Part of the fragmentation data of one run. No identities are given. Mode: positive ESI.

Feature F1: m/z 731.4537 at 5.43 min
299.0872: 15
401.4886: 9
590.6954: 8
595.0103: 37
601.7321: 11
646.0739: 14
649.3098: 9
662.8904: 100
713.3503: 39
714.3991: 63

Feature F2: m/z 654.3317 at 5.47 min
184.9533: 3
341.1730: 6
355.3222: 27
381.2674: 7
383.1230: 9
450.2688: 4
465.3045: 11
527.6343: 4
585.9908: 11
637.2334: 100

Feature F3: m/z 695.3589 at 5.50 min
395.2703: 27
421.2682: 33
422.4431: 25
440.6806: 16
483.4960: 16
558.7712: 18
566.9414: 19
575.5927: 39
626.7869: 100
678.5502: 22

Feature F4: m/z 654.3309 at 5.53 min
355.2870: 30
383.3281: 9
409.4121: 3
465.2593: 6
493.4194: 14
518.0197: 7
567.0089: 4
579.4009: 4
609.2233: 3
637.2396: 100

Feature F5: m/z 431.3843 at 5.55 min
163.0820: 11
173.1332: 30
209.1614: 11
226.1932: 8
228.1384: 23
243.7944: 100
311.2103: 11
312.2477: 29
343.0064: 10
362.7173: 21

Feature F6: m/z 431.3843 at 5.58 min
131.1146: 7
173.1263: 30
198.2482: 7
209.1166: 11
226.1792: 10
228.2198: 24
243.8224: 100
312.2637: 20
343.1010: 9
362.7262: 15

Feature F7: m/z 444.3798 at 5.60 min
282.0094: 11
311.3653: 100
317.8778: 10
376.1161: 25
384.1125: 10
399.1865: 16
399.9442: 8
412.3813: 13
426.4732: 12
427.0949: 50

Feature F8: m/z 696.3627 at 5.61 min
397.3145: 69
422.4892: 31
423.1433: 73
423.7773: 20
560.0381: 33
576.4510: 26
577.5208: 34
627.9243: 58
647.4557: 35
678.9872: 100

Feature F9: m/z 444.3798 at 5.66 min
230.8694: 7
254.3120: 3
311.3671: 100
317.9500: 3
375.8972: 8
397.7228: 7
399.4534: 4
409.0914: 6
426.3528: 20
427.2468: 17

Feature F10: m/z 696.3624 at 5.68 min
184.2284: 13
309.3704: 15
397.4629: 29
423.4375: 100
577.4822: 39
635.3624: 16
636.7736: 14
637.4897: 22
672.9089: 13
679.4212: 53

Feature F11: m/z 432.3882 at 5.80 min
173.0905: 25
174.1525: 39
209.1271: 22
210.1448: 15
228.1175: 40
229.2077: 33
243.9484: 95
244.9258: 100
344.0623: 17
387.0438: 21

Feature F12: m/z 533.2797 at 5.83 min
396.8415: 37
404.9963: 15
434.5183: 23
464.8084: 83
473.3639: 14
486.2937: 13
489.2098: 27
514.5609: 51
515.2679: 100
516.1708: 38

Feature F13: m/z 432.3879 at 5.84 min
173.0993: 36
174.2136: 42
175.0818: 17
227.0613: 22
228.1596: 52
229.1476: 54
244.0870: 93
244.8741: 100
387.1361: 22
415.2763: 14

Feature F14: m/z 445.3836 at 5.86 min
308.9690: 3
341.0115: 12
376.7467: 17
427.2672: 4
428.9463: 100

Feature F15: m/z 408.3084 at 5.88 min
221.0661: 62
222.0953: 13
248.1507: 12
249.0815: 35
250.1439: 100
266.1180: 82
294.1671: 12
362.2726: 63
363.1852: 9
390.3114: 14

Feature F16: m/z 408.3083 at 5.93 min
169.0797: 8
220.1460: 8
221.1709: 47
222.2063: 14
248.2030: 11
249.0415: 24
250.1533: 100
266.1153: 90
294.1544: 9
362.2866: 61

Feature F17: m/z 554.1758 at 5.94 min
184.0700: 9
311.3726: 13
327.2073: 12
370.7456: 6
485.6806: 8
486.2888: 5
509.2104: 8
535.4094: 35
536.2432: 12
537.2177: 100

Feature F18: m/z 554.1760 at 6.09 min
184.1542: 6
327.1952: 12
343.0801: 3
370.8210: 13
485.8499: 4
518.8563: 4
535.4024: 31
536.0767: 5
537.1484: 100
537.6562: 8

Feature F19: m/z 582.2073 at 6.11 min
223.1013: 9
283.2793: 5
354.9397: 19
370.8687: 100
439.4768: 4
440.4291: 45
441.4204: 6
513.6073: 6
518.9973: 8
565.3947: 11

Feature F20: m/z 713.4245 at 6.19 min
233.1307: 6
409.0911: 8
438.2233: 8
439.2694: 100
440.3586: 17
551.4998: 12
579.2242: 7
644.6808: 20
645.5269: 15
650.9142: 13

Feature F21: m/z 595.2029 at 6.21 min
184.1367: 66
311.3140: 7
381.0475: 10
439.3629: 100
440.4055: 10
444.8622: 9
526.9056: 24
535.4029: 29
576.5396: 12
577.3856: 28

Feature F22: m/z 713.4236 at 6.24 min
414.2690: 11
439.4667: 100
440.2724: 19
467.4470: 14
488.1387: 19
551.6804: 13
552.7755: 11
579.4584: 11
645.3217: 27
695.3595: 14

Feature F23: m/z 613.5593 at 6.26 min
313.3494: 15
339.3835: 26
355.0981: 37
356.0527: 55
357.1024: 71
358.0957: 100
545.0636: 34
578.4213: 13
595.2819: 20
595.9103: 24

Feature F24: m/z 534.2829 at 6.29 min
166.1466: 21
329.8075: 41
365.1343: 50
370.3209: 24
422.3044: 82
466.0135: 100
475.7727: 22
497.4599: 34
515.5095: 25
516.3515: 36

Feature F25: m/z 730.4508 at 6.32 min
411.1818: 7
456.3261: 14
503.4057: 12
521.2728: 6
590.3239: 17
631.6051: 57
662.0806: 22
669.6802: 17
672.4974: 15
713.4272: 100

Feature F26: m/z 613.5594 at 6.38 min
313.2263: 19
339.2596: 17
356.0238: 70
357.0402: 100
358.0661: 76
463.0179: 19
476.8166: 27
578.4330: 16
595.5450: 24
596.4666: 29

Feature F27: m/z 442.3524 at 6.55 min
151.1229: 37
169.1130: 6
325.3643: 26
343.0656: 5
374.1044: 6
397.2766: 8
407.1667: 21
423.7223: 5
424.3977: 22
425.0271: 100

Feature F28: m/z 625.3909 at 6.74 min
184.1053: 13
185.1439: 6
186.0690: 5
424.3048: 2
439.2690: 12
440.3072: 100
556.6666: 5

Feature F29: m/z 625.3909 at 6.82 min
184.0942: 15
185.0727: 8
186.1132: 4
359.2343: 3
424.2616: 5
439.3290: 11
440.2972: 100
488.8736: 3
556.7460: 4

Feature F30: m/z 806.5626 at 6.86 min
282.1648: 8
464.5269: 30
626.0839: 6
654.5505: 7
669.9502: 13
738.5601: 15
748.2833: 11
762.6470: 8
771.5797: 17
788.5031: 100

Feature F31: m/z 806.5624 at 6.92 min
264.1963: 14
325.0502: 7
464.4193: 29
481.8051: 17
509.3141: 6
706.5067: 5
718.7738: 4
748.2273: 13
787.7640: 5
788.4739: 100

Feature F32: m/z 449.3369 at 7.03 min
193.1211: 14
236.1094: 100
289.0542: 5
313.0258: 8
380.8766: 18
403.0000: 10
431.3214: 14
432.2685: 9
433.1780: 11
440.4455: 4

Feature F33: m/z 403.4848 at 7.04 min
177.1803: 7
190.1339: 25
266.9086: 9
276.9674: 20
320.9267: 13
328.7047: 25
334.7706: 100
356.8678: 8
385.4373: 41
386.1770: 30

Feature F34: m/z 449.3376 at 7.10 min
235.0076: 5
235.9865: 100
288.9591: 8
312.8401: 10
380.8397: 23
389.4484: 4
431.2905: 19
432.3490: 7
432.9708: 15
440.1070: 9

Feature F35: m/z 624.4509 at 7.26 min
168.0468: 3
184.0634: 100
185.0585: 32
186.0840: 23
359.1162: 12
381.1998: 2
424.1873: 26
439.2728: 8
581.4396: 7

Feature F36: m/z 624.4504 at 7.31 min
168.0754: 4
184.0656: 100
185.0540: 39
186.0391: 21
359.1836: 10
381.2093: 2
402.2462: 2
424.1689: 24
439.3440: 8
581.3004: 8

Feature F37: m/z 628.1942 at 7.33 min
354.1314: 30
355.1477: 100
439.2535: 25
467.3444: 26
592.5872: 21
595.6611: 20
597.3929: 23
609.4578: 19
610.4969: 60
611.2438: 21

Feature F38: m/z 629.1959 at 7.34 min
355.1910: 100
372.8940: 5
383.1272: 8
428.1722: 6
439.3781: 36
453.4184: 6
467.4199: 52
561.0096: 5
593.9856: 6
611.5560: 15

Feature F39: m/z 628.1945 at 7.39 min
223.1110: 22
265.1769: 43
327.3209: 21
355.2322: 100
371.0737: 24
383.2585: 20
448.5074: 23
466.4868: 29
467.4692: 34
610.0102: 33

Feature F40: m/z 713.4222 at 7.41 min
439.3878: 43
440.6844: 4
467.2780: 5
551.5735: 13
644.4655: 16
645.3984: 100
655.6863: 3

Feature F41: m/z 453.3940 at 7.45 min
109.1369: 68
119.0160: 4
179.1326: 6
183.1754: 100
197.1358: 73
316.9236: 9
384.8008: 12
435.2076: 10
436.3545: 4
437.0325: 4

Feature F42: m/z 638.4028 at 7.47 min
184.0628: 68
185.0429: 19
186.0224: 5
198.2008: 4
341.2672: 3
438.0329: 5
439.3928: 13
453.2917: 100
580.0322: 15
595.3127: 3

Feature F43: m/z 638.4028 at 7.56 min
184.0711: 61
185.0447: 18
186.0272: 4
198.0932: 4
341.3694: 3
438.2496: 6
439.4028: 11
452.8217: 6
453.3286: 100
580.0112: 17

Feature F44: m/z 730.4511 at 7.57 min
402.7787: 21
435.3636: 7
509.1373: 11
532.7626: 12
556.1412: 9
645.2889: 100
647.8182: 5
661.7692: 10
670.7398: 31
712.8571: 13

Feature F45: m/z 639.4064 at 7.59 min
184.0387: 12
185.1548: 9
186.2244: 4
332.9645: 2
341.3292: 3
439.2063: 5
440.4180: 9
453.2563: 11
454.2817: 100
581.0538: 17

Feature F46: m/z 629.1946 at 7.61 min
265.2679: 7
355.2441: 100
439.2481: 13
445.9318: 5
453.4319: 7
467.3905: 40
560.9579: 17
593.2693: 8
610.4294: 8
611.2801: 34

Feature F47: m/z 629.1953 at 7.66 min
355.1544: 100
356.1488: 11
372.1425: 11
383.3130: 7
439.3743: 36
453.4966: 10
467.3249: 51
561.0636: 14
593.8015: 15
611.2789: 27

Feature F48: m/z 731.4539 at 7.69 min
317.2301: 8
442.1374: 6
580.4940: 6
624.3948: 100
643.6840: 5
645.9491: 6
662.9771: 16
671.0458: 6
673.8687: 9
687.3157: 17

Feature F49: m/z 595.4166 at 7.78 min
339.1787: 3
439.2846: 4
440.2542: 42
453.3249: 11
454.3066: 100
527.1140: 4

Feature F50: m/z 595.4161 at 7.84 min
439.3685: 8
440.3072: 47
453.3112: 11
454.2989: 100

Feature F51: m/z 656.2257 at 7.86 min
207.1177: 16
222.9676: 30
355.1174: 55
370.8918: 100
383.2236: 42
445.0267: 28
467.3316: 14
587.8438: 6
592.6661: 13
638.3623: 19

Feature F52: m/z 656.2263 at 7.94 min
223.1504: 23
355.1012: 50
356.2629: 10
371.0720: 87
383.1280: 100
444.9818: 24
456.2716: 9
467.4394: 61
494.4442: 19
592.6333: 16

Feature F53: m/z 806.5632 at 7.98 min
264.2859: 14
446.2351: 2
464.3626: 44
481.4730: 10
482.2202: 10
737.6939: 11
738.3284: 4
748.4913: 2
785.8646: 3
788.3247: 100

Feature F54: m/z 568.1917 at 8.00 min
202.1871: 12
355.1829: 7
360.3971: 5
370.8525: 60
488.1362: 7
499.7304: 10
518.8666: 100
522.1294: 7
532.6867: 10
550.2609: 10

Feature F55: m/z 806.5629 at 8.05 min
264.3192: 8
464.3592: 48
482.1060: 20
626.4536: 3
658.4609: 4
666.8257: 4
669.9586: 2
670.6093: 6
733.7689: 2
788.3323: 100

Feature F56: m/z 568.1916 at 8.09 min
281.2709: 11
297.0026: 6
370.9936: 50
375.0117: 6
431.7702: 7
499.8935: 24
518.8383: 100
522.1592: 4
523.4340: 7
550.1884: 21

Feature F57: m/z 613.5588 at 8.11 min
340.1838: 44
341.2355: 23
354.9340: 29
355.9764: 97
357.0799: 100
358.0933: 80
480.7469: 16
544.8235: 38
595.3594: 77
596.5484: 43

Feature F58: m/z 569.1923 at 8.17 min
205.1788: 6
295.2373: 11
313.2338: 28
432.7210: 15
500.5518: 27
501.1818: 19
519.9154: 100
523.4634: 6
550.2115: 9
551.2171: 31

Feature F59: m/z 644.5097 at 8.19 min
371.1860: 14
447.1305: 6
455.6733: 5
575.7693: 5
576.2754: 9
576.7909: 18
585.4596: 29
612.4465: 12
626.3315: 100
627.2234: 12

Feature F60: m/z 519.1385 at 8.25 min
280.9774: 56
417.0391: 3
450.8762: 6
473.2121: 100
474.2871: 18
483.2959: 4
502.8485: 31

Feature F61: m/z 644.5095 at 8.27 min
343.2975: 15
371.2769: 41
464.3093: 24
482.2260: 18
483.2796: 14
576.6860: 8
585.2271: 42
609.8162: 8
615.4122: 6
626.4662: 100

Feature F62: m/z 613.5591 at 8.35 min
314.2262: 25
355.0449: 36
356.0545: 66
357.0103: 87
357.9363: 100
476.8692: 31
544.8483: 22
578.5528: 29
595.4407: 74
596.3589: 25

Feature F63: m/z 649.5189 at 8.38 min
184.0865: 100
185.0492: 37
186.1349: 16
512.8824: 5
580.6739: 7
631.3417: 9

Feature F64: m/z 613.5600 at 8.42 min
313.2369: 24
342.3291: 17
355.0053: 37
356.1172: 56
357.0937: 80
358.0759: 100
544.6755: 20
578.4401: 42
595.4246: 84
596.4999: 21

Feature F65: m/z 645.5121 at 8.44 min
221.2653: 16
389.3674: 39
404.8744: 16
447.4479: 35
465.3692: 20
477.2502: 37
571.4421: 100
576.9340: 28
577.7948: 27
627.4644: 92

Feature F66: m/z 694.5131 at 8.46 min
256.0858: 19
395.2790: 100
397.4369: 27
421.3911: 22
423.3189: 19
575.4479: 23
577.5027: 19
626.7118: 27
648.8226: 20
677.6793: 31

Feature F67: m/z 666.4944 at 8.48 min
333.2331: 14
367.2485: 100
453.3596: 17
486.3729: 23
504.5191: 42
589.3741: 22
603.2736: 15
631.5997: 17
648.5511: 30
649.3058: 26

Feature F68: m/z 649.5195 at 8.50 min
184.0339: 100
185.0398: 47
186.1141: 24
512.4074: 2
580.7469: 5
591.4578: 2
631.4958: 9

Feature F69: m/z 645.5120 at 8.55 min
277.1833: 12
372.1760: 9
447.2873: 40
477.3593: 21
505.3275: 14
571.4526: 43
576.7773: 11
615.5334: 9
627.3269: 100
628.1564: 9

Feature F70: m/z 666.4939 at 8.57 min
333.2229: 8
367.2065: 100
369.3172: 11
393.3264: 14
486.4609: 50
504.3947: 15
589.3627: 10
603.4879: 13
648.4716: 38
649.5024: 19

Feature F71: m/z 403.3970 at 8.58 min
190.0766: 11
204.7800: 8
235.0466: 10
267.1324: 13
277.0207: 29
284.3211: 15
284.9994: 9
334.9220: 100
357.0445: 12
385.3850: 35

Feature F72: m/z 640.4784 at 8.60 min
184.1862: 6
341.2784: 100
367.2366: 49
369.1772: 6
507.3750: 4
572.8187: 6
577.5057: 7
605.4782: 6
622.6790: 6
623.5122: 31

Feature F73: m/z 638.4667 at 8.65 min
168.0440: 7
184.0757: 100
185.0322: 35
186.1405: 23
341.2708: 7
359.1018: 7
373.2560: 12
424.1483: 9
438.1567: 28
595.3338: 9

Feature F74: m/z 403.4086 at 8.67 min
190.0124: 28
266.9956: 11
276.9413: 18
291.3142: 8
319.0086: 9
320.8303: 12
328.9734: 24
334.9317: 100
357.0634: 14
385.3018: 46

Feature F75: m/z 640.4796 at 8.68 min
341.1784: 100
367.2417: 31
369.3411: 7
440.2121: 4
465.4209: 5
493.3443: 5
571.7967: 4
577.4982: 8
605.0951: 5
623.5181: 20

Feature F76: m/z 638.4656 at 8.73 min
167.9409: 14
184.0787: 100
185.0896: 33
186.1392: 22
341.2900: 10
373.0615: 19
424.2142: 12
438.1594: 40
589.0746: 10
595.3850: 13

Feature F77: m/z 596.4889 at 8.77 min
297.1048: 3
325.2699: 8
407.1524: 8
453.3433: 11
454.2885: 18
455.4039: 100
550.7692: 4
578.5449: 4
579.3676: 6
581.6089: 4

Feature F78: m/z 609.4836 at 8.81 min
353.1275: 4
355.0122: 2
453.4207: 12
454.3063: 100
472.7510: 17
540.6674: 24
577.4489: 4
579.3264: 3
591.3490: 6

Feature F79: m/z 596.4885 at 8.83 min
151.1394: 15
325.2115: 9
406.8458: 14
407.3924: 12
453.2916: 10
454.3369: 13
455.3075: 100
550.7964: 9
578.2985: 8
579.3516: 8

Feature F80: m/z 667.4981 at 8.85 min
367.2984: 63
368.3418: 75
450.8438: 31
486.3616: 38
487.4499: 99
505.5048: 36
530.9879: 52
598.7614: 100
649.5613: 87
650.5294: 85

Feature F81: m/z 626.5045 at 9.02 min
264.1939: 100
353.2227: 3
446.2305: 33
446.7624: 2
448.4723: 9
464.3042: 14
609.1549: 2

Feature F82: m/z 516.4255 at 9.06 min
221.1389: 14
243.0869: 18
355.0894: 17
359.1356: 12
379.8769: 22
447.8966: 70
474.2924: 24
480.2304: 18
481.5323: 78
499.1085: 100

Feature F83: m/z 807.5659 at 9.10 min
465.5488: 6
482.2258: 8
483.2580: 7
508.4155: 6
637.3997: 5
670.6754: 13
738.4599: 9
739.7394: 17
748.3064: 14
789.4881: 100

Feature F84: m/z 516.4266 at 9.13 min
243.1324: 94
341.2691: 32
355.2294: 41
355.9947: 22
379.9359: 32
447.8825: 100
453.6774: 13
481.4165: 68
498.5936: 16
499.4368: 32

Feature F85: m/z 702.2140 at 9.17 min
429.1633: 100
445.1429: 55
451.3173: 19
597.1818: 29
611.0518: 24
633.7170: 46
643.4129: 29
655.6707: 22
684.6017: 27
685.3256: 87

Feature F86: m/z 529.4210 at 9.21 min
229.0502: 13
329.2732: 13
359.4124: 7
385.2655: 10
392.7971: 31
402.8213: 13
460.7058: 88
461.3639: 14
494.3572: 100
511.6706: 43

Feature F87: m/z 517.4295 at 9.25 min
328.2334: 8
347.8693: 5
363.8633: 4
380.8429: 36
393.3166: 4
429.1421: 5
448.8111: 100
470.6799: 6
482.3289: 7
499.3307: 14

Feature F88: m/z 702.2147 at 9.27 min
183.9969: 87
223.0470: 9
281.2666: 20
369.1422: 11
370.9578: 9
429.2312: 12
634.0413: 9
684.0001: 17
685.2447: 100
686.0558: 11

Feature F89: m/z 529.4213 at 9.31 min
229.2063: 21
301.3133: 10
311.0940: 12
384.2188: 9
385.4517: 18
392.7341: 41
396.1313: 9
460.7598: 100
494.3461: 82
511.2183: 21

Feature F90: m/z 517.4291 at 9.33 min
243.0482: 8
380.8776: 42
390.9924: 17
431.0765: 12
434.8645: 8
448.8800: 100
449.7254: 13
456.9455: 7
482.2141: 21
499.3000: 33

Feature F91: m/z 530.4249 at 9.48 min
257.1582: 100
341.2234: 24
359.3247: 17
405.0703: 16
461.7809: 31
462.8832: 46
467.2792: 19
485.2102: 47
495.3005: 43
513.3994: 40

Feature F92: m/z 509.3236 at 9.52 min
227.9569: 16
278.7741: 13
304.8694: 34
313.3636: 6
372.9060: 30
440.9253: 100
448.7771: 14
452.2277: 8
463.0356: 35
464.1753: 33

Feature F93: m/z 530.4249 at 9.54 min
257.1532: 74
341.2381: 36
359.1187: 23
393.6555: 45
394.8728: 27
461.7927: 54
462.7708: 24
485.1848: 45
495.4651: 100
512.5173: 35

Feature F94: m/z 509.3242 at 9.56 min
270.3162: 8
281.0430: 9
372.8391: 17
382.6929: 22
439.7838: 7
440.7728: 100
449.0473: 8
463.3658: 9
464.1398: 19
491.4248: 57

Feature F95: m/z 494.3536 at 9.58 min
327.1964: 14
328.1806: 28
349.1156: 40
350.1706: 100

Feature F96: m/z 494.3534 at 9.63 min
327.2238: 16
328.1894: 29
349.1592: 39
350.1559: 100

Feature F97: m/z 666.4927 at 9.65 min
349.0216: 18
363.3502: 66
367.3292: 100
369.2764: 26
486.4189: 56
504.6104: 29
602.8809: 18
603.4736: 16
648.5638: 23
649.4495: 30

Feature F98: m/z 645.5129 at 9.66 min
271.1833: 9
371.3524: 18
373.8362: 10
389.1123: 10
453.7290: 7
465.5255: 20
571.5616: 8
576.9854: 22
615.5453: 10
627.3752: 100

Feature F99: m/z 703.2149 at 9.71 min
184.1990: 100
371.9112: 28
444.9458: 24
446.0835: 36
497.4333: 36
626.5021: 21
634.5153: 53
644.2913: 53
667.5116: 77
685.1570: 90

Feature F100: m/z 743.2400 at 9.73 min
208.0703: 100
468.4600: 21
469.3711: 32
535.4805: 38
553.6829: 12
606.7311: 9
655.2635: 55
656.3855: 16
674.6418: 29
724.3797: 11

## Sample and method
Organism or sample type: Mus musculus
Acquired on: LTQ-FT Thermo Scientific
Treatment: fed normal chow diet
Method: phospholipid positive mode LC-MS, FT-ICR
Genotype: wild type
Material: hepatocyte lipid droplets
Dataset: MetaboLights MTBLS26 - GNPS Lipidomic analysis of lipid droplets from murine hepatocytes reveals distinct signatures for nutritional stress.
